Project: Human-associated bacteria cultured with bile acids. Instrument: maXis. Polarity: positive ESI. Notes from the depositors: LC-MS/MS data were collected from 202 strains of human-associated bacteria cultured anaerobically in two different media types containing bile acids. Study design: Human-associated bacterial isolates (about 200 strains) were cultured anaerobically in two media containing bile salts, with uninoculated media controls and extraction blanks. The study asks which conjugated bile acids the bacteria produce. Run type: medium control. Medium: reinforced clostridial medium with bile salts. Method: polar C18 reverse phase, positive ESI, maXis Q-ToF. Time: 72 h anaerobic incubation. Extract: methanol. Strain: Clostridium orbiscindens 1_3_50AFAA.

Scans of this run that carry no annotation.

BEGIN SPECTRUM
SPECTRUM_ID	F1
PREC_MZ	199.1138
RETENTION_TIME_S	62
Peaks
Mz:83.0622; rel_int:10
Mz:84.0812; rel_int:5
Mz:86.0975; rel_int:16
Mz:93.0434; rel_int:7
Mz:110.0718; rel_int:100
Mz:111.0752; rel_int:6
Mz:143.1191; rel_int:8
Mz:156.0751; rel_int:4
Mz:166.0608; rel_int:10
Mz:178.1332; rel_int:12
END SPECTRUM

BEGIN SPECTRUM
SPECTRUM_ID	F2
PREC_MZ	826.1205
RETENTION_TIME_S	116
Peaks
Mz:146.0601; rel_int:2
Mz:188.0719; rel_int:35
Mz:189.0734; rel_int:5
Mz:205.0969; rel_int:11
Mz:206.1016; rel_int:2
Mz:540.0115; rel_int:2
Mz:622.0288; rel_int:100
Mz:623.0302; rel_int:15
END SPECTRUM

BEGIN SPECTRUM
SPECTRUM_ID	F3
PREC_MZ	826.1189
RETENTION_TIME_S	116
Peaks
Mz:146.0616; rel_int:3
Mz:188.0711; rel_int:44
Mz:189.0748; rel_int:5
Mz:205.0993; rel_int:15
Mz:206.1006; rel_int:3
Mz:622.0290; rel_int:100
Mz:623.0323; rel_int:13
Mz:624.0313; rel_int:3
END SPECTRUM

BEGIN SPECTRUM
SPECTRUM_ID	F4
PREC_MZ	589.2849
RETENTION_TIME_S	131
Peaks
Mz:187.1085; rel_int:80
Mz:202.0816; rel_int:66
Mz:259.1052; rel_int:17
Mz:268.0948; rel_int:17
Mz:285.1192; rel_int:100
Mz:286.1063; rel_int:15
Mz:303.1292; rel_int:48
Mz:304.1325; rel_int:13
Mz:356.1956; rel_int:14
Mz:384.1879; rel_int:13
END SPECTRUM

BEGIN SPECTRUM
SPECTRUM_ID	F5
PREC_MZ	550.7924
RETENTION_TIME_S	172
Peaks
Mz:136.0757; rel_int:27
Mz:155.0818; rel_int:13
Mz:183.1495; rel_int:18
Mz:213.0877; rel_int:19
Mz:230.1139; rel_int:100
Mz:231.1162; rel_int:13
Mz:235.1452; rel_int:17
Mz:245.1291; rel_int:13
Mz:337.2246; rel_int:35
Mz:365.2185; rel_int:28
END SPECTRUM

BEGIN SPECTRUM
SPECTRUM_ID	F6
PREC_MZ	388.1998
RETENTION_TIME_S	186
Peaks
Mz:120.0828; rel_int:40
Mz:171.1495; rel_int:100
Mz:177.1021; rel_int:25
Mz:297.1436; rel_int:46
Mz:320.1431; rel_int:25
Mz:346.6737; rel_int:30
Mz:359.6658; rel_int:22
Mz:360.6739; rel_int:21
Mz:368.6689; rel_int:53
Mz:384.6653; rel_int:23
END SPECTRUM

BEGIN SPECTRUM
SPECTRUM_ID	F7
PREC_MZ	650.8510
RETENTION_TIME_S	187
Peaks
Mz:173.1286; rel_int:20
Mz:201.1236; rel_int:45
Mz:230.1135; rel_int:100
Mz:231.1183; rel_int:12
Mz:245.1321; rel_int:13
Mz:300.1934; rel_int:29
Mz:337.2230; rel_int:24
Mz:365.2175; rel_int:23
Mz:594.3197; rel_int:17
Mz:609.3411; rel_int:13
END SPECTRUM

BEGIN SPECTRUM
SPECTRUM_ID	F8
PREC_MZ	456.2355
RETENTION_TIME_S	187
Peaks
Mz:120.0797; rel_int:5
Mz:136.0760; rel_int:100
Mz:137.0808; rel_int:11
Mz:229.1552; rel_int:10
Mz:235.1446; rel_int:36
Mz:236.1472; rel_int:12
Mz:247.1392; rel_int:7
Mz:383.2324; rel_int:11
Mz:405.2116; rel_int:9
Mz:439.1909; rel_int:8
END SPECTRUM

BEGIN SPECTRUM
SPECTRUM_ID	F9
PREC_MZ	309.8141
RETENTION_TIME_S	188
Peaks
Mz:86.0976; rel_int:72
Mz:91.0556; rel_int:19
Mz:119.0483; rel_int:45
Mz:134.0625; rel_int:11
Mz:136.0757; rel_int:100
Mz:268.1813; rel_int:12
Mz:282.1189; rel_int:11
Mz:304.1154; rel_int:11
Mz:305.1161; rel_int:17
Mz:308.0929; rel_int:15
END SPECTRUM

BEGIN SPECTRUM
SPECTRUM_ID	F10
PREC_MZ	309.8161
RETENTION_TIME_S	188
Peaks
Mz:86.0972; rel_int:53
Mz:91.0583; rel_int:16
Mz:119.0503; rel_int:57
Mz:128.0920; rel_int:13
Mz:136.0753; rel_int:100
Mz:156.0773; rel_int:23
Mz:241.0754; rel_int:14
Mz:243.1063; rel_int:15
Mz:293.0765; rel_int:13
Mz:308.0888; rel_int:31
END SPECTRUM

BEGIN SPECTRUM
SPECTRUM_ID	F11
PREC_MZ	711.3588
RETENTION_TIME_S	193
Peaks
Mz:86.0981; rel_int:64
Mz:120.0860; rel_int:28
Mz:129.1004; rel_int:23
Mz:209.0945; rel_int:28
Mz:212.1381; rel_int:24
Mz:331.1593; rel_int:21
Mz:428.2102; rel_int:100
Mz:429.2196; rel_int:33
Mz:599.3199; rel_int:43
Mz:673.3423; rel_int:24
END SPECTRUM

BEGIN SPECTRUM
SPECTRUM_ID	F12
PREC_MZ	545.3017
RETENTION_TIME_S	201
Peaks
Mz:86.0980; rel_int:34
Mz:120.0845; rel_int:32
Mz:173.1293; rel_int:60
Mz:201.1220; rel_int:60
Mz:229.1541; rel_int:99
Mz:233.1304; rel_int:27
Mz:342.1874; rel_int:39
Mz:383.2292; rel_int:100
Mz:384.2328; rel_int:33
Mz:399.2057; rel_int:33
END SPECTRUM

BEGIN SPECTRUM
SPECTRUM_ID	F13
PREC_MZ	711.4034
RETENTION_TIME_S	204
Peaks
Mz:136.0725; rel_int:24
Mz:199.1085; rel_int:41
Mz:226.1154; rel_int:23
Mz:227.1024; rel_int:34
Mz:344.1821; rel_int:100
Mz:345.1881; rel_int:35
Mz:397.2467; rel_int:36
Mz:496.3133; rel_int:33
Mz:583.3265; rel_int:47
Mz:584.3258; rel_int:27
END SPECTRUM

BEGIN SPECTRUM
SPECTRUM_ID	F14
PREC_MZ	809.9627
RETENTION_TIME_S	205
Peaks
Mz:120.0807; rel_int:7
Mz:200.1364; rel_int:7
Mz:263.1396; rel_int:16
Mz:355.0488; rel_int:4
Mz:360.1938; rel_int:100
Mz:361.1925; rel_int:27
Mz:362.1915; rel_int:7
Mz:459.2614; rel_int:6
Mz:563.2919; rel_int:4
Mz:735.3969; rel_int:4
END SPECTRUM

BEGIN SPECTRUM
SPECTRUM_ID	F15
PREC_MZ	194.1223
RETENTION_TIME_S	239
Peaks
Mz:100.9718; rel_int:6
Mz:107.0493; rel_int:71
Mz:108.0555; rel_int:10
Mz:122.9762; rel_int:8
Mz:135.0455; rel_int:100
Mz:137.0811; rel_int:5
Mz:152.0900; rel_int:11
Mz:169.0856; rel_int:10
Mz:169.1372; rel_int:6
Mz:194.1186; rel_int:7
END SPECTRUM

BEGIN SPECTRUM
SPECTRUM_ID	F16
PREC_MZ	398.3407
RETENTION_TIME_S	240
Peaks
Mz:86.0951; rel_int:10
Mz:115.0869; rel_int:14
Mz:115.9573; rel_int:10
Mz:274.9130; rel_int:11
Mz:276.1437; rel_int:14
Mz:280.9301; rel_int:13
Mz:293.9575; rel_int:9
Mz:322.8426; rel_int:10
Mz:350.1714; rel_int:11
Mz:398.3418; rel_int:100
END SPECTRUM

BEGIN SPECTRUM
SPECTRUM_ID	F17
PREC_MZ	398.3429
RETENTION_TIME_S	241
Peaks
Mz:99.0928; rel_int:8
Mz:134.9238; rel_int:9
Mz:193.9888; rel_int:10
Mz:202.9832; rel_int:11
Mz:242.9224; rel_int:9
Mz:280.9297; rel_int:8
Mz:311.1782; rel_int:9
Mz:331.2063; rel_int:11
Mz:333.1077; rel_int:9
Mz:398.3419; rel_int:100
END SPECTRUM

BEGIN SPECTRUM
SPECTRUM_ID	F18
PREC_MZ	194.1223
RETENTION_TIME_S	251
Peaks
Mz:76.9292; rel_int:6
Mz:84.9610; rel_int:11
Mz:98.9883; rel_int:6
Mz:107.0490; rel_int:57
Mz:122.0177; rel_int:6
Mz:134.0859; rel_int:6
Mz:135.0452; rel_int:100
Mz:136.0484; rel_int:16
Mz:152.9525; rel_int:7
Mz:177.1498; rel_int:6
END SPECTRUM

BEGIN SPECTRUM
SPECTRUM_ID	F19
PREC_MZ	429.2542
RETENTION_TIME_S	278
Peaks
Mz:83.0831; rel_int:9
Mz:157.0200; rel_int:9
Mz:230.1341; rel_int:8
Mz:250.9322; rel_int:12
Mz:310.8859; rel_int:7
Mz:342.8691; rel_int:8
Mz:354.2469; rel_int:7
Mz:356.0691; rel_int:8
Mz:372.2631; rel_int:9
Mz:429.2571; rel_int:100
END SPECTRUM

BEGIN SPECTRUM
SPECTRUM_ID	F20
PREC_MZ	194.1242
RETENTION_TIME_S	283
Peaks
Mz:79.0552; rel_int:15
Mz:82.0540; rel_int:11
Mz:91.0531; rel_int:16
Mz:107.0492; rel_int:90
Mz:108.0515; rel_int:15
Mz:120.0838; rel_int:10
Mz:135.0448; rel_int:100
Mz:136.0473; rel_int:14
Mz:152.9491; rel_int:11
Mz:156.0371; rel_int:11
END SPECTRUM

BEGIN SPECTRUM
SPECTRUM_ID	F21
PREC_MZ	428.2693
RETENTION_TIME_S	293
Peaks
Mz:147.1184; rel_int:4
Mz:159.1178; rel_int:3
Mz:213.1641; rel_int:5
Mz:245.1532; rel_int:4
Mz:337.2554; rel_int:4
Mz:355.2632; rel_int:100
Mz:356.2665; rel_int:27
Mz:357.2679; rel_int:4
Mz:373.2722; rel_int:5
Mz:411.2219; rel_int:5
END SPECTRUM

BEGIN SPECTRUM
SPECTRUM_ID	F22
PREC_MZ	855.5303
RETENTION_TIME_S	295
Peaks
Mz:414.3056; rel_int:12
Mz:431.2766; rel_int:20
Mz:447.2444; rel_int:27
Mz:465.2511; rel_int:55
Mz:466.2585; rel_int:15
Mz:483.2632; rel_int:8
Mz:484.2845; rel_int:9
Mz:521.2401; rel_int:13
Mz:662.2869; rel_int:7
Mz:855.5265; rel_int:100
END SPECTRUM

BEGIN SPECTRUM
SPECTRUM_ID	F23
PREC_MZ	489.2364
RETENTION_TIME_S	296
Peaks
Mz:80.9478; rel_int:60
Mz:355.2661; rel_int:14
Mz:411.2163; rel_int:12
Mz:429.2271; rel_int:25
Mz:431.2789; rel_int:66
Mz:432.2829; rel_int:23
Mz:447.2419; rel_int:72
Mz:453.2647; rel_int:36
Mz:456.2528; rel_int:16
Mz:465.2504; rel_int:100
END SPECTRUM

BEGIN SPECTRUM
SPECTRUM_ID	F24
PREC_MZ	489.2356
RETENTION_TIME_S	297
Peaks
Mz:80.9488; rel_int:46
Mz:411.2205; rel_int:27
Mz:429.2364; rel_int:44
Mz:431.2801; rel_int:58
Mz:432.2853; rel_int:17
Mz:433.2410; rel_int:38
Mz:447.2425; rel_int:87
Mz:449.2789; rel_int:13
Mz:453.2625; rel_int:34
Mz:465.2525; rel_int:100
END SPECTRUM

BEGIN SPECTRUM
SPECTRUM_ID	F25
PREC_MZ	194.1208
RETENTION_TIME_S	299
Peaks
Mz:76.9286; rel_int:4
Mz:83.0719; rel_int:6
Mz:84.9621; rel_int:6
Mz:107.0501; rel_int:70
Mz:122.0590; rel_int:4
Mz:131.9525; rel_int:3
Mz:135.0460; rel_int:100
Mz:136.0484; rel_int:12
Mz:154.9458; rel_int:6
Mz:188.0009; rel_int:6
END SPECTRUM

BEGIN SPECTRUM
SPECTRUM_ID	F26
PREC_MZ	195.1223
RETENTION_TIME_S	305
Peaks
Mz:79.0608; rel_int:10
Mz:91.0563; rel_int:8
Mz:107.0492; rel_int:59
Mz:108.0522; rel_int:7
Mz:115.9536; rel_int:8
Mz:135.0440; rel_int:100
Mz:136.0501; rel_int:22
Mz:140.1453; rel_int:9
Mz:156.9601; rel_int:8
Mz:180.1094; rel_int:9
END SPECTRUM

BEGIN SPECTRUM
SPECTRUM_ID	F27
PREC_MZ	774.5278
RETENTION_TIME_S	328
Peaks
Mz:90.9768; rel_int:6
Mz:158.9621; rel_int:8
Mz:226.9540; rel_int:7
Mz:274.1088; rel_int:4
Mz:424.8703; rel_int:5
Mz:433.0596; rel_int:5
Mz:437.1938; rel_int:100
Mz:438.1917; rel_int:14
Mz:439.1967; rel_int:12
Mz:454.8456; rel_int:4
END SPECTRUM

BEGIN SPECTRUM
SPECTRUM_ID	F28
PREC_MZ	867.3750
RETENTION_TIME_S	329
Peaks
Mz:90.9772; rel_int:9
Mz:136.0778; rel_int:9
Mz:158.9628; rel_int:6
Mz:306.1551; rel_int:7
Mz:437.2067; rel_int:8
Mz:453.1656; rel_int:100
Mz:454.1733; rel_int:15
Mz:455.1680; rel_int:24
Mz:474.8444; rel_int:6
Mz:570.5651; rel_int:6
END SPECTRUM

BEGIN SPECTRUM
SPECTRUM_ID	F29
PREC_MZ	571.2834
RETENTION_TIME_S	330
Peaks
Mz:90.9776; rel_int:15
Mz:226.9483; rel_int:13
Mz:237.1653; rel_int:9
Mz:253.1772; rel_int:9
Mz:258.9059; rel_int:11
Mz:288.9241; rel_int:9
Mz:298.9069; rel_int:12
Mz:437.1978; rel_int:100
Mz:438.1970; rel_int:34
Mz:569.3203; rel_int:10
END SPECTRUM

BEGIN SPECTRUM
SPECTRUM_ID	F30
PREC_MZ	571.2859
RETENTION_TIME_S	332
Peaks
Mz:256.8947; rel_int:10
Mz:262.9168; rel_int:13
Mz:300.8917; rel_int:18
Mz:312.9235; rel_int:15
Mz:369.9879; rel_int:9
Mz:377.1732; rel_int:10
Mz:437.1939; rel_int:100
Mz:438.1950; rel_int:23
Mz:496.8094; rel_int:18
Mz:552.4630; rel_int:9
END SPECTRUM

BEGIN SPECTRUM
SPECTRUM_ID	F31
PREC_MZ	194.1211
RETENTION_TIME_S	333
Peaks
Mz:84.9635; rel_int:8
Mz:107.0515; rel_int:40
Mz:108.0548; rel_int:6
Mz:121.0274; rel_int:7
Mz:135.0440; rel_int:100
Mz:136.0477; rel_int:8
Mz:142.9169; rel_int:7
Mz:155.0852; rel_int:8
Mz:181.1423; rel_int:9
Mz:194.1185; rel_int:10
END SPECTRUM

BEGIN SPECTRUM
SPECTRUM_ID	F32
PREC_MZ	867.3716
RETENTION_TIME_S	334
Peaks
Mz:120.0790; rel_int:16
Mz:220.9349; rel_int:11
Mz:226.9537; rel_int:21
Mz:308.1664; rel_int:12
Mz:437.1867; rel_int:11
Mz:438.2105; rel_int:13
Mz:453.1678; rel_int:100
Mz:454.1735; rel_int:34
Mz:592.8852; rel_int:11
Mz:832.7564; rel_int:11
END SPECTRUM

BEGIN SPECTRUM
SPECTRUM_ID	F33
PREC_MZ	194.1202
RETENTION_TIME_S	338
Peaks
Mz:107.0485; rel_int:78
Mz:109.0784; rel_int:6
Mz:122.0543; rel_int:7
Mz:134.9263; rel_int:7
Mz:135.0441; rel_int:100
Mz:136.0490; rel_int:13
Mz:150.1021; rel_int:9
Mz:155.0384; rel_int:8
Mz:177.1625; rel_int:6
Mz:183.0345; rel_int:6
END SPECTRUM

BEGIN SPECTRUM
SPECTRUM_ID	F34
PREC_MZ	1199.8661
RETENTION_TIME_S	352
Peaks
Mz:415.2822; rel_int:100
Mz:416.2856; rel_int:26
Mz:417.2891; rel_int:4
Mz:433.2927; rel_int:16
Mz:434.2960; rel_int:4
Mz:807.5739; rel_int:27
Mz:808.5770; rel_int:15
Mz:809.5812; rel_int:4
END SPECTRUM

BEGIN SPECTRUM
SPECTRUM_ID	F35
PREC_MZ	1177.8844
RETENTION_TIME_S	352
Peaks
Mz:339.2686; rel_int:6
Mz:357.2793; rel_int:100
Mz:358.2826; rel_int:28
Mz:359.2855; rel_int:4
Mz:375.2895; rel_int:21
Mz:376.2926; rel_int:5
Mz:393.2997; rel_int:2
Mz:767.5815; rel_int:3
Mz:785.5921; rel_int:14
Mz:786.5953; rel_int:7
END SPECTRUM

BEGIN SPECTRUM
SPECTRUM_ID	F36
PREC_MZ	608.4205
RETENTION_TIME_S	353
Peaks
Mz:175.1501; rel_int:4
Mz:357.2809; rel_int:100
Mz:358.2820; rel_int:21
Mz:359.2850; rel_int:5
Mz:403.2672; rel_int:4
Mz:431.2488; rel_int:17
Mz:432.2518; rel_int:4
Mz:449.2584; rel_int:24
Mz:450.2621; rel_int:6
Mz:467.2683; rel_int:11
END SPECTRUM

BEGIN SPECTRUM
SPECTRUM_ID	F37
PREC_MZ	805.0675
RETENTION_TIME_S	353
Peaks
Mz:357.2798; rel_int:3
Mz:415.2823; rel_int:100
Mz:416.2859; rel_int:20
Mz:417.2884; rel_int:3
Mz:433.2932; rel_int:16
Mz:434.2968; rel_int:3
Mz:608.4220; rel_int:2
Mz:608.9225; rel_int:2
END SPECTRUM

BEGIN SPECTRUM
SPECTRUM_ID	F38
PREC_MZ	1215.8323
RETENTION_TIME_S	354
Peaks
Mz:431.2597; rel_int:2
Mz:437.2649; rel_int:15
Mz:438.2696; rel_int:2
Mz:823.5388; rel_int:100
Mz:824.5419; rel_int:53
Mz:825.5447; rel_int:15
Mz:826.5483; rel_int:4
Mz:827.5343; rel_int:3
Mz:829.5539; rel_int:37
Mz:830.5577; rel_int:8
END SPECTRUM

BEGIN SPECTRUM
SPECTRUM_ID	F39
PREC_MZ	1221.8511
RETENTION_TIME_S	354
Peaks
Mz:437.2639; rel_int:56
Mz:438.2664; rel_int:13
Mz:455.2732; rel_int:3
Mz:823.5233; rel_int:3
Mz:824.5416; rel_int:12
Mz:825.5438; rel_int:11
Mz:829.5562; rel_int:100
Mz:830.5583; rel_int:46
Mz:831.5630; rel_int:15
Mz:832.5646; rel_int:3
END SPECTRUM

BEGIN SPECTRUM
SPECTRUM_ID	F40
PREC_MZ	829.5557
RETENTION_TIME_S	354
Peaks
Mz:415.2795; rel_int:9
Mz:416.2771; rel_int:3
Mz:435.2466; rel_int:2
Mz:437.1967; rel_int:30
Mz:437.2657; rel_int:100
Mz:438.2684; rel_int:34
Mz:439.2774; rel_int:2
Mz:455.2816; rel_int:3
Mz:629.4012; rel_int:2
Mz:829.5532; rel_int:8
END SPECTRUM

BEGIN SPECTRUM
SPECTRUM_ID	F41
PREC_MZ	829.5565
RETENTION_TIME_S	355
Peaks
Mz:415.2777; rel_int:7
Mz:416.2888; rel_int:3
Mz:433.2903; rel_int:3
Mz:437.1943; rel_int:31
Mz:437.2629; rel_int:100
Mz:438.1955; rel_int:9
Mz:438.2668; rel_int:25
Mz:439.2610; rel_int:5
Mz:455.2695; rel_int:4
Mz:829.5567; rel_int:9
END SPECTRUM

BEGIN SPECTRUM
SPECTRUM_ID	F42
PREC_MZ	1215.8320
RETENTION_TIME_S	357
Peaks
Mz:431.2569; rel_int:3
Mz:437.2654; rel_int:19
Mz:438.2687; rel_int:4
Mz:823.5395; rel_int:100
Mz:824.5432; rel_int:50
Mz:825.5466; rel_int:15
Mz:826.5428; rel_int:3
Mz:827.5367; rel_int:3
Mz:829.5580; rel_int:36
Mz:830.5601; rel_int:10
END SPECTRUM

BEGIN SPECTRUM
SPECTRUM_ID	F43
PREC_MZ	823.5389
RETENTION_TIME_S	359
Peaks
Mz:357.2825; rel_int:9
Mz:431.2497; rel_int:30
Mz:437.2594; rel_int:74
Mz:449.2581; rel_int:24
Mz:449.3057; rel_int:9
Mz:450.2669; rel_int:10
Mz:467.2704; rel_int:38
Mz:591.3715; rel_int:10
Mz:591.8718; rel_int:10
Mz:823.5439; rel_int:100
END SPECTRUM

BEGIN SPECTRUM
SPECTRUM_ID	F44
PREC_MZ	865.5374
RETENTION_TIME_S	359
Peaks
Mz:433.2539; rel_int:10
Mz:433.2862; rel_int:9
Mz:437.2597; rel_int:20
Mz:438.2793; rel_int:14
Mz:469.2890; rel_int:9
Mz:470.1634; rel_int:7
Mz:473.2396; rel_int:100
Mz:474.2419; rel_int:22
Mz:475.2336; rel_int:40
Mz:635.3854; rel_int:7
END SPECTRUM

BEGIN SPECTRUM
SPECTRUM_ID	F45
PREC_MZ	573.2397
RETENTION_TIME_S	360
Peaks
Mz:416.2053; rel_int:6
Mz:436.7058; rel_int:9
Mz:437.2630; rel_int:100
Mz:438.2734; rel_int:13
Mz:439.2660; rel_int:12
Mz:449.2549; rel_int:9
Mz:467.2086; rel_int:7
Mz:505.2455; rel_int:36
Mz:507.2123; rel_int:6
Mz:553.2018; rel_int:7
END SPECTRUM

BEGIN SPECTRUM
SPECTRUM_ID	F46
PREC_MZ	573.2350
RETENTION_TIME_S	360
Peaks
Mz:235.1341; rel_int:8
Mz:292.1637; rel_int:8
Mz:415.2891; rel_int:10
Mz:437.1853; rel_int:7
Mz:437.2640; rel_int:100
Mz:438.2682; rel_int:35
Mz:439.2834; rel_int:10
Mz:449.1675; rel_int:7
Mz:505.2509; rel_int:14
Mz:506.2500; rel_int:12
END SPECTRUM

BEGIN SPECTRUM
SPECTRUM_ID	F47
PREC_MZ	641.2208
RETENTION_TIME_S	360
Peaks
Mz:132.9824; rel_int:11
Mz:174.9529; rel_int:10
Mz:211.0418; rel_int:13
Mz:236.0589; rel_int:11
Mz:437.2637; rel_int:100
Mz:438.2692; rel_int:15
Mz:505.2509; rel_int:71
Mz:506.2541; rel_int:11
Mz:573.2344; rel_int:24
Mz:574.2517; rel_int:17
END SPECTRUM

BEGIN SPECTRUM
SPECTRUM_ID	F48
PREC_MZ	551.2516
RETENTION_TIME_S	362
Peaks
Mz:92.0587; rel_int:8
Mz:230.9109; rel_int:11
Mz:337.9311; rel_int:9
Mz:415.2694; rel_int:15
Mz:437.2633; rel_int:100
Mz:438.2668; rel_int:15
Mz:449.2526; rel_int:8
Mz:495.2072; rel_int:8
Mz:505.2556; rel_int:10
Mz:548.3336; rel_int:9
END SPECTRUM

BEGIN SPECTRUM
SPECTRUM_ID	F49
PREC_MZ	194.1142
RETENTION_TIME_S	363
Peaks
Mz:106.9764; rel_int:6
Mz:107.0499; rel_int:45
Mz:108.0526; rel_int:10
Mz:110.0073; rel_int:7
Mz:135.0433; rel_int:100
Mz:136.0453; rel_int:5
Mz:160.1143; rel_int:9
Mz:168.9795; rel_int:5
Mz:180.1220; rel_int:6
END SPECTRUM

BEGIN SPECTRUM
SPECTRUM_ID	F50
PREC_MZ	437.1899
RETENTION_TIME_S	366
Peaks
Mz:81.0687; rel_int:10
Mz:82.9441; rel_int:8
Mz:135.1165; rel_int:9
Mz:184.9519; rel_int:9
Mz:200.9529; rel_int:8
Mz:219.0518; rel_int:9
Mz:352.9599; rel_int:10
Mz:362.8929; rel_int:10
Mz:417.3045; rel_int:10
Mz:437.1930; rel_int:100
END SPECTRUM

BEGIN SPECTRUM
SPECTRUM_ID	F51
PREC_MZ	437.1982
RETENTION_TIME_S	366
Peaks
Mz:102.0928; rel_int:61
Mz:109.1034; rel_int:50
Mz:128.9562; rel_int:61
Mz:158.9805; rel_int:100
Mz:160.9757; rel_int:67
Mz:176.9646; rel_int:55
Mz:210.1893; rel_int:39
Mz:236.0723; rel_int:50
Mz:394.2920; rel_int:44
Mz:423.2105; rel_int:80
END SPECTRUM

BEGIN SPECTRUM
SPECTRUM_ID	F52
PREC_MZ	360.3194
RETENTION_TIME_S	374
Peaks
Mz:95.0828; rel_int:11
Mz:106.0860; rel_int:23
Mz:107.0827; rel_int:10
Mz:109.1041; rel_int:14
Mz:128.9417; rel_int:12
Mz:133.1031; rel_int:10
Mz:158.9640; rel_int:18
Mz:215.1834; rel_int:15
Mz:301.2155; rel_int:12
Mz:358.3678; rel_int:100
END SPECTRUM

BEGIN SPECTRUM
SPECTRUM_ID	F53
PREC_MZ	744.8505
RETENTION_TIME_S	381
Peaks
Mz:90.9761; rel_int:26
Mz:185.0802; rel_int:14
Mz:200.9526; rel_int:100
Mz:226.9516; rel_int:18
Mz:290.9490; rel_int:12
Mz:336.9435; rel_int:15
Mz:390.8670; rel_int:12
Mz:472.8977; rel_int:22
Mz:494.2820; rel_int:11
Mz:612.8245; rel_int:16
END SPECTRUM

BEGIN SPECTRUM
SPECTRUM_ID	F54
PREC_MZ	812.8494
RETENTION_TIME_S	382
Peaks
Mz:90.9774; rel_int:23
Mz:120.9873; rel_int:11
Mz:184.0734; rel_int:100
Mz:200.9518; rel_int:11
Mz:336.9280; rel_int:21
Mz:377.2561; rel_int:11
Mz:378.9084; rel_int:15
Mz:446.8972; rel_int:13
Mz:508.0023; rel_int:10
Mz:751.5720; rel_int:11
END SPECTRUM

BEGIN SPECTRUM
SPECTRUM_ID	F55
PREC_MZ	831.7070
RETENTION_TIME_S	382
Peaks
Mz:86.0912; rel_int:4
Mz:128.9550; rel_int:4
Mz:184.0744; rel_int:100
Mz:200.9564; rel_int:4
Mz:216.9457; rel_int:15
Mz:352.9213; rel_int:19
Mz:497.1399; rel_int:4
Mz:556.8212; rel_int:5
Mz:635.1766; rel_int:5
Mz:750.7600; rel_int:4
END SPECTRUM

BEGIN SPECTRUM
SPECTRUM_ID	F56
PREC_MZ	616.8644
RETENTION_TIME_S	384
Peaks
Mz:90.9777; rel_int:58
Mz:125.9897; rel_int:27
Mz:207.9842; rel_int:31
Mz:211.0310; rel_int:31
Mz:269.9367; rel_int:29
Mz:371.9735; rel_int:31
Mz:393.9788; rel_int:67
Mz:413.9752; rel_int:33
Mz:477.9873; rel_int:92
Mz:539.9989; rel_int:100
END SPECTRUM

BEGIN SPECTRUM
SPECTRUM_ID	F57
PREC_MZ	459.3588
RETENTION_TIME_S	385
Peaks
Mz:81.0324; rel_int:9
Mz:101.8941; rel_int:7
Mz:120.9904; rel_int:9
Mz:132.0934; rel_int:11
Mz:139.0729; rel_int:8
Mz:184.0731; rel_int:12
Mz:184.8910; rel_int:10
Mz:236.9424; rel_int:7
Mz:394.2851; rel_int:8
Mz:459.3545; rel_int:100
END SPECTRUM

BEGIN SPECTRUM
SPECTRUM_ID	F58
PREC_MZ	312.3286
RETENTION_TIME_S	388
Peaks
Mz:102.0960; rel_int:12
Mz:119.0856; rel_int:10
Mz:125.1363; rel_int:9
Mz:145.0657; rel_int:11
Mz:175.0467; rel_int:12
Mz:186.8894; rel_int:11
Mz:193.0791; rel_int:8
Mz:237.8775; rel_int:9
Mz:291.0664; rel_int:10
Mz:312.3276; rel_int:100
END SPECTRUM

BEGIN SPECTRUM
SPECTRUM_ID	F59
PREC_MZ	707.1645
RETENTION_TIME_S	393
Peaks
Mz:184.0757; rel_int:47
Mz:190.9372; rel_int:15
Mz:200.9560; rel_int:17
Mz:226.9549; rel_int:38
Mz:343.0225; rel_int:21
Mz:356.9947; rel_int:15
Mz:367.9578; rel_int:17
Mz:390.9386; rel_int:20
Mz:437.1972; rel_int:34
Mz:707.1685; rel_int:100
END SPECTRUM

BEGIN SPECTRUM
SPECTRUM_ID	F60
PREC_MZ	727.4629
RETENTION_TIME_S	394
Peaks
Mz:100.0755; rel_int:9
Mz:129.9607; rel_int:10
Mz:184.0764; rel_int:16
Mz:320.8597; rel_int:8
Mz:321.8586; rel_int:11
Mz:389.8530; rel_int:8
Mz:392.3153; rel_int:9
Mz:477.3024; rel_int:9
Mz:650.8201; rel_int:9
Mz:727.4587; rel_int:100
END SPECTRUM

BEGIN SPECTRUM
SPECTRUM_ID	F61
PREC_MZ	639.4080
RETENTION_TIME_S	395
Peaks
Mz:90.9767; rel_int:23
Mz:149.0292; rel_int:11
Mz:158.9581; rel_int:9
Mz:174.9528; rel_int:8
Mz:229.9798; rel_int:9
Mz:311.2860; rel_int:8
Mz:341.2181; rel_int:8
Mz:393.2107; rel_int:9
Mz:607.3828; rel_int:8
Mz:639.4059; rel_int:100
END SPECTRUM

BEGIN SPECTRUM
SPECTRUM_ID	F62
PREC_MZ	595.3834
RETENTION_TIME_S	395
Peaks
Mz:78.9861; rel_int:10
Mz:122.9476; rel_int:11
Mz:184.8910; rel_int:33
Mz:200.9509; rel_int:14
Mz:252.8782; rel_int:16
Mz:264.2696; rel_int:13
Mz:310.3219; rel_int:15
Mz:312.3188; rel_int:18
Mz:346.7929; rel_int:9
Mz:595.3810; rel_int:100
END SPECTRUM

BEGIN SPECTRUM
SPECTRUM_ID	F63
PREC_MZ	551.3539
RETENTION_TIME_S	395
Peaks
Mz:90.9781; rel_int:6
Mz:179.0715; rel_int:7
Mz:235.1348; rel_int:5
Mz:287.1569; rel_int:8
Mz:348.2540; rel_int:5
Mz:467.9919; rel_int:7
Mz:549.2472; rel_int:6
Mz:549.3724; rel_int:5
Mz:549.4929; rel_int:8
Mz:551.3544; rel_int:100
END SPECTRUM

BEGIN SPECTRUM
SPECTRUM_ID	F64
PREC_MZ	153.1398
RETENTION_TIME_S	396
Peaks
Mz:92.0477; rel_int:3
Mz:96.0816; rel_int:10
Mz:110.0726; rel_int:6
Mz:111.0888; rel_int:5
Mz:125.1077; rel_int:4
Mz:153.1404; rel_int:100
END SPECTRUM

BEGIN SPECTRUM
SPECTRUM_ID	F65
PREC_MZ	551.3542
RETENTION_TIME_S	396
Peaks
Mz:90.9762; rel_int:16
Mz:115.0572; rel_int:7
Mz:171.0622; rel_int:7
Mz:219.1723; rel_int:9
Mz:345.2612; rel_int:14
Mz:350.1258; rel_int:9
Mz:385.1868; rel_int:7
Mz:405.2766; rel_int:7
Mz:549.6332; rel_int:8
Mz:551.3538; rel_int:100
END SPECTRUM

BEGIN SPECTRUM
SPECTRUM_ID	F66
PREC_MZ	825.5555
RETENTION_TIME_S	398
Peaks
Mz:146.9824; rel_int:11
Mz:184.0737; rel_int:70
Mz:216.9479; rel_int:13
Mz:226.9519; rel_int:50
Mz:352.9128; rel_int:26
Mz:420.9197; rel_int:20
Mz:438.2262; rel_int:11
Mz:766.5687; rel_int:17
Mz:823.6789; rel_int:13
Mz:825.5568; rel_int:100
END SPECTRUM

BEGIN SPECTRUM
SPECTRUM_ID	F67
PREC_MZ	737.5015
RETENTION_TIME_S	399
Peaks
Mz:90.9751; rel_int:16
Mz:184.0746; rel_int:95
Mz:200.9527; rel_int:15
Mz:226.9512; rel_int:24
Mz:264.9302; rel_int:16
Mz:321.2014; rel_int:14
Mz:335.3238; rel_int:14
Mz:664.9622; rel_int:14
Mz:734.5605; rel_int:18
Mz:737.5029; rel_int:100
END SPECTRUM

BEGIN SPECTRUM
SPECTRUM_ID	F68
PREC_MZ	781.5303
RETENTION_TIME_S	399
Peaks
Mz:184.0707; rel_int:11
Mz:184.8888; rel_int:13
Mz:226.9507; rel_int:12
Mz:325.1593; rel_int:12
Mz:336.9221; rel_int:14
Mz:376.9634; rel_int:9
Mz:378.9247; rel_int:12
Mz:446.9053; rel_int:9
Mz:514.8012; rel_int:9
Mz:781.5314; rel_int:100
END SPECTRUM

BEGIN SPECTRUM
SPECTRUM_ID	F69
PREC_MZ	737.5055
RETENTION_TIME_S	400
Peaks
Mz:90.9773; rel_int:13
Mz:128.9534; rel_int:15
Mz:140.0733; rel_int:13
Mz:158.9614; rel_int:28
Mz:184.0739; rel_int:100
Mz:200.9499; rel_int:29
Mz:282.9387; rel_int:12
Mz:286.8457; rel_int:12
Mz:343.2171; rel_int:14
Mz:737.4967; rel_int:88
END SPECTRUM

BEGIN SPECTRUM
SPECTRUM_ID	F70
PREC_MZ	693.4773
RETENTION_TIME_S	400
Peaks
Mz:90.9767; rel_int:12
Mz:158.9624; rel_int:15
Mz:200.9521; rel_int:12
Mz:216.9217; rel_int:9
Mz:226.9521; rel_int:38
Mz:350.8822; rel_int:9
Mz:352.9185; rel_int:13
Mz:360.3182; rel_int:12
Mz:374.9071; rel_int:10
Mz:693.4705; rel_int:100
END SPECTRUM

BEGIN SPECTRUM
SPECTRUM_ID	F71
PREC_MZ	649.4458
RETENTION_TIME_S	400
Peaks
Mz:106.9655; rel_int:8
Mz:200.9564; rel_int:16
Mz:259.1703; rel_int:6
Mz:274.2240; rel_int:6
Mz:320.8685; rel_int:9
Mz:331.2019; rel_int:7
Mz:377.2511; rel_int:12
Mz:456.8524; rel_int:7
Mz:514.9103; rel_int:7
Mz:649.4488; rel_int:100
END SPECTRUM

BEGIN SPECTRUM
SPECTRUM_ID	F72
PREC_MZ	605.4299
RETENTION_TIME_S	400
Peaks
Mz:128.9507; rel_int:11
Mz:200.9524; rel_int:97
Mz:226.9551; rel_int:17
Mz:237.1262; rel_int:8
Mz:264.9304; rel_int:12
Mz:336.9236; rel_int:9
Mz:406.1341; rel_int:7
Mz:600.0590; rel_int:8
Mz:600.4545; rel_int:11
Mz:605.4238; rel_int:100
END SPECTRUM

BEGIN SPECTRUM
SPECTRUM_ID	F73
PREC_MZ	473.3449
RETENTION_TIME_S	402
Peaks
Mz:90.9765; rel_int:17
Mz:135.1196; rel_int:8
Mz:155.1066; rel_int:7
Mz:200.9520; rel_int:40
Mz:213.0542; rel_int:14
Mz:226.8741; rel_int:8
Mz:232.9256; rel_int:12
Mz:418.2751; rel_int:9
Mz:471.3669; rel_int:7
Mz:473.3473; rel_int:100
END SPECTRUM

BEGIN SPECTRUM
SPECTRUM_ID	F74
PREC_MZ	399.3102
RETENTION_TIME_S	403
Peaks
Mz:107.0863; rel_int:15
Mz:119.0891; rel_int:10
Mz:184.8872; rel_int:12
Mz:189.0284; rel_int:10
Mz:264.2699; rel_int:11
Mz:287.1299; rel_int:14
Mz:341.3674; rel_int:10
Mz:354.2599; rel_int:10
Mz:360.3124; rel_int:10
Mz:399.3098; rel_int:100
END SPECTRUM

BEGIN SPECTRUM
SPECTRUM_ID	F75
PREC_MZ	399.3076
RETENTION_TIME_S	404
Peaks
Mz:134.9995; rel_int:9
Mz:139.0015; rel_int:15
Mz:173.0963; rel_int:12
Mz:226.9504; rel_int:7
Mz:264.8595; rel_int:8
Mz:284.8410; rel_int:8
Mz:358.0819; rel_int:7
Mz:397.4339; rel_int:8
Mz:397.4557; rel_int:8
Mz:399.3106; rel_int:100
END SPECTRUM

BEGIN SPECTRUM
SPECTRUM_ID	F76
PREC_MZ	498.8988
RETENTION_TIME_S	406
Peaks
Mz:83.0619; rel_int:28
Mz:84.0570; rel_int:10
Mz:90.9760; rel_int:100
Mz:158.9648; rel_int:80
Mz:184.8864; rel_int:20
Mz:226.9523; rel_int:28
Mz:325.3021; rel_int:11
Mz:357.2022; rel_int:8
Mz:438.2047; rel_int:9
Mz:496.3253; rel_int:15
END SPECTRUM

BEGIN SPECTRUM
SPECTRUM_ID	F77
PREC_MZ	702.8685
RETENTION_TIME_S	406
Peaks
Mz:158.9627; rel_int:33
Mz:184.0774; rel_int:24
Mz:226.9528; rel_int:100
Mz:227.9578; rel_int:7
Mz:294.9384; rel_int:7
Mz:296.9033; rel_int:6
Mz:362.8579; rel_int:13
Mz:362.9278; rel_int:17
Mz:577.1674; rel_int:7
Mz:700.3809; rel_int:7
END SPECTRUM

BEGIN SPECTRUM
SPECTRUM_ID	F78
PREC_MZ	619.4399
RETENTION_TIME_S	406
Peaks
Mz:329.1693; rel_int:10
Mz:349.9713; rel_int:11
Mz:351.9613; rel_int:17
Mz:393.9742; rel_int:17
Mz:413.9774; rel_int:12
Mz:455.9956; rel_int:20
Mz:475.9889; rel_int:14
Mz:477.9865; rel_int:43
Mz:540.0060; rel_int:100
Mz:619.4422; rel_int:95
END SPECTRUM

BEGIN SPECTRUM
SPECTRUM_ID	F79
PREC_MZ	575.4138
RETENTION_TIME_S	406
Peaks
Mz:128.9566; rel_int:15
Mz:167.1086; rel_int:7
Mz:184.8852; rel_int:10
Mz:200.9490; rel_int:11
Mz:226.9577; rel_int:9
Mz:245.0850; rel_int:7
Mz:346.7829; rel_int:8
Mz:443.2503; rel_int:7
Mz:573.4846; rel_int:15
Mz:575.4157; rel_int:100
END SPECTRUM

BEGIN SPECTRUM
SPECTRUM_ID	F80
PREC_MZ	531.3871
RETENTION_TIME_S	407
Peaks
Mz:84.0842; rel_int:8
Mz:90.9778; rel_int:20
Mz:128.9547; rel_int:8
Mz:158.9634; rel_int:13
Mz:192.9144; rel_int:7
Mz:258.0235; rel_int:8
Mz:283.2632; rel_int:73
Mz:480.4966; rel_int:15
Mz:529.2657; rel_int:8
Mz:531.3838; rel_int:100
END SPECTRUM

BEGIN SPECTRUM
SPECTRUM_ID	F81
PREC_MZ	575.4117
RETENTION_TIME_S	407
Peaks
Mz:90.9793; rel_int:5
Mz:200.9597; rel_int:5
Mz:246.9572; rel_int:6
Mz:286.8407; rel_int:6
Mz:311.2897; rel_int:6
Mz:321.2022; rel_int:5
Mz:437.1932; rel_int:17
Mz:458.3395; rel_int:6
Mz:479.2150; rel_int:6
Mz:575.4117; rel_int:100
END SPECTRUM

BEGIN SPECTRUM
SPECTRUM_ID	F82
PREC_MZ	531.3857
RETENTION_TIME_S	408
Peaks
Mz:90.9768; rel_int:25
Mz:130.9716; rel_int:8
Mz:158.9636; rel_int:35
Mz:256.2466; rel_int:9
Mz:276.8367; rel_int:9
Mz:282.8828; rel_int:8
Mz:283.2632; rel_int:43
Mz:284.2639; rel_int:33
Mz:312.2965; rel_int:8
Mz:531.3849; rel_int:100
END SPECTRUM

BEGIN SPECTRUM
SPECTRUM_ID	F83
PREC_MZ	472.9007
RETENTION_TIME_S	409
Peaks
Mz:132.9852; rel_int:10
Mz:184.8921; rel_int:20
Mz:200.9512; rel_int:100
Mz:234.1199; rel_int:11
Mz:240.2526; rel_int:13
Mz:274.0380; rel_int:12
Mz:336.9938; rel_int:10
Mz:340.8795; rel_int:11
Mz:347.1065; rel_int:13
Mz:471.3253; rel_int:14
END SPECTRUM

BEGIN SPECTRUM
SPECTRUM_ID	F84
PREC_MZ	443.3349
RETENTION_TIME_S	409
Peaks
Mz:77.9668; rel_int:6
Mz:97.0638; rel_int:7
Mz:128.9474; rel_int:6
Mz:130.0391; rel_int:8
Mz:173.0169; rel_int:7
Mz:176.1290; rel_int:12
Mz:183.1463; rel_int:7
Mz:397.2814; rel_int:5
Mz:441.3098; rel_int:21
Mz:443.3370; rel_int:100
END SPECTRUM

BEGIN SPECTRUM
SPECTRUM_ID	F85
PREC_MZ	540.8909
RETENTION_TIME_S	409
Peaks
Mz:90.9776; rel_int:13
Mz:200.9538; rel_int:100
Mz:226.8784; rel_int:7
Mz:256.2630; rel_int:66
Mz:258.2594; rel_int:9
Mz:264.2607; rel_int:7
Mz:283.2490; rel_int:12
Mz:284.2918; rel_int:22
Mz:311.2966; rel_int:24
Mz:539.3563; rel_int:8
END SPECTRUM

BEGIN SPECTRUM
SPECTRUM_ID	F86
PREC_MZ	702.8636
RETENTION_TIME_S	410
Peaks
Mz:158.9652; rel_int:50
Mz:184.0721; rel_int:7
Mz:200.9527; rel_int:8
Mz:226.9515; rel_int:100
Mz:273.1529; rel_int:4
Mz:362.9257; rel_int:10
Mz:430.8367; rel_int:4
Mz:430.9127; rel_int:11
Mz:437.1952; rel_int:4
Mz:583.4641; rel_int:4
END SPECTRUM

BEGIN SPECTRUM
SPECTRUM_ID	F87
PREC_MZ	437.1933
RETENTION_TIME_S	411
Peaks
Mz:105.0694; rel_int:6
Mz:164.0760; rel_int:7
Mz:175.1528; rel_int:11
Mz:184.8908; rel_int:44
Mz:185.8938; rel_int:9
Mz:188.1540; rel_int:7
Mz:252.0922; rel_int:9
Mz:252.8838; rel_int:9
Mz:325.3043; rel_int:8
Mz:437.1908; rel_int:100
END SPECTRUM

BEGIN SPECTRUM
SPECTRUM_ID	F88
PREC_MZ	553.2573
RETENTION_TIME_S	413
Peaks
Mz:158.9656; rel_int:1
Mz:182.1508; rel_int:1
Mz:195.0605; rel_int:2
Mz:226.9542; rel_int:3
Mz:268.3063; rel_int:3
Mz:419.1775; rel_int:4
Mz:437.2748; rel_int:2
Mz:550.6310; rel_int:11
Mz:551.6495; rel_int:5
Mz:553.2562; rel_int:100
END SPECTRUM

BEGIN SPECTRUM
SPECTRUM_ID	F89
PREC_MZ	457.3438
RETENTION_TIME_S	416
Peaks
Mz:90.9758; rel_int:12
Mz:184.8911; rel_int:76
Mz:184.9813; rel_int:13
Mz:228.2366; rel_int:10
Mz:229.2380; rel_int:10
Mz:284.2705; rel_int:14
Mz:346.7828; rel_int:9
Mz:371.2041; rel_int:9
Mz:396.2860; rel_int:9
Mz:457.3396; rel_int:100
END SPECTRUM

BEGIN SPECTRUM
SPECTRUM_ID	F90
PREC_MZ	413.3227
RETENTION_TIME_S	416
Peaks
Mz:91.0526; rel_int:8
Mz:119.0854; rel_int:6
Mz:171.0800; rel_int:8
Mz:173.2158; rel_int:8
Mz:211.0330; rel_int:8
Mz:211.0932; rel_int:4
Mz:270.2419; rel_int:8
Mz:306.2872; rel_int:8
Mz:366.3313; rel_int:6
Mz:413.3269; rel_int:100
END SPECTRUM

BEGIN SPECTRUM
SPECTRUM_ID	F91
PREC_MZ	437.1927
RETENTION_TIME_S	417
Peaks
Mz:123.0390; rel_int:5
Mz:123.0837; rel_int:8
Mz:184.8905; rel_int:54
Mz:217.1942; rel_int:5
Mz:252.8787; rel_int:15
Mz:253.8752; rel_int:7
Mz:269.1107; rel_int:5
Mz:320.8580; rel_int:6
Mz:435.3015; rel_int:5
Mz:437.1930; rel_int:100
END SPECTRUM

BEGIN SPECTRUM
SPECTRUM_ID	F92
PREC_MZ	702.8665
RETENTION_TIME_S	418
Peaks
Mz:90.9776; rel_int:12
Mz:158.9651; rel_int:22
Mz:216.9335; rel_int:2
Mz:222.1773; rel_int:3
Mz:226.9523; rel_int:100
Mz:227.9555; rel_int:4
Mz:250.1793; rel_int:3
Mz:362.8449; rel_int:4
Mz:362.9205; rel_int:6
Mz:430.9148; rel_int:5
END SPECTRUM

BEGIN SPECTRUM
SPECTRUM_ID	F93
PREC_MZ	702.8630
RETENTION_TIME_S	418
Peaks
Mz:90.9767; rel_int:8
Mz:121.1011; rel_int:3
Mz:158.9655; rel_int:23
Mz:226.9527; rel_int:100
Mz:362.9296; rel_int:12
Mz:363.8517; rel_int:4
Mz:378.3186; rel_int:3
Mz:430.9080; rel_int:4
Mz:431.8306; rel_int:3
Mz:700.4434; rel_int:5
END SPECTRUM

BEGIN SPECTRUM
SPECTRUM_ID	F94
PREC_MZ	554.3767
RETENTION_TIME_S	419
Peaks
Mz:90.9757; rel_int:39
Mz:158.9655; rel_int:33
Mz:216.9246; rel_int:53
Mz:226.9492; rel_int:33
Mz:283.1484; rel_int:18
Mz:283.2660; rel_int:23
Mz:284.8158; rel_int:24
Mz:311.3009; rel_int:22
Mz:551.6333; rel_int:55
Mz:554.3716; rel_int:100
END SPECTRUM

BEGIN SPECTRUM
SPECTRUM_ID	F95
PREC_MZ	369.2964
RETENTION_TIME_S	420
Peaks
Mz:98.1031; rel_int:9
Mz:114.0907; rel_int:5
Mz:128.9532; rel_int:6
Mz:162.9975; rel_int:16
Mz:184.8881; rel_int:13
Mz:189.0476; rel_int:6
Mz:203.9011; rel_int:7
Mz:317.1369; rel_int:9
Mz:317.2751; rel_int:6
Mz:369.2983; rel_int:100
END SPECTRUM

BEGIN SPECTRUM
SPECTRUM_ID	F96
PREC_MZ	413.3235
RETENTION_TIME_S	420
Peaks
Mz:119.0850; rel_int:11
Mz:134.0675; rel_int:7
Mz:216.9212; rel_int:6
Mz:251.0113; rel_int:6
Mz:271.1665; rel_int:6
Mz:299.2782; rel_int:8
Mz:349.2303; rel_int:7
Mz:367.2865; rel_int:6
Mz:371.1523; rel_int:8
Mz:413.3255; rel_int:100
END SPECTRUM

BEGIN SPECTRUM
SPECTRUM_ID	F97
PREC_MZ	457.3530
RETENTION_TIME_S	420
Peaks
Mz:129.0565; rel_int:9
Mz:147.0756; rel_int:10
Mz:184.8912; rel_int:28
Mz:184.9811; rel_int:10
Mz:254.8863; rel_int:10
Mz:319.0777; rel_int:10
Mz:329.1355; rel_int:16
Mz:396.4085; rel_int:8
Mz:455.2876; rel_int:22
Mz:457.3492; rel_int:100
END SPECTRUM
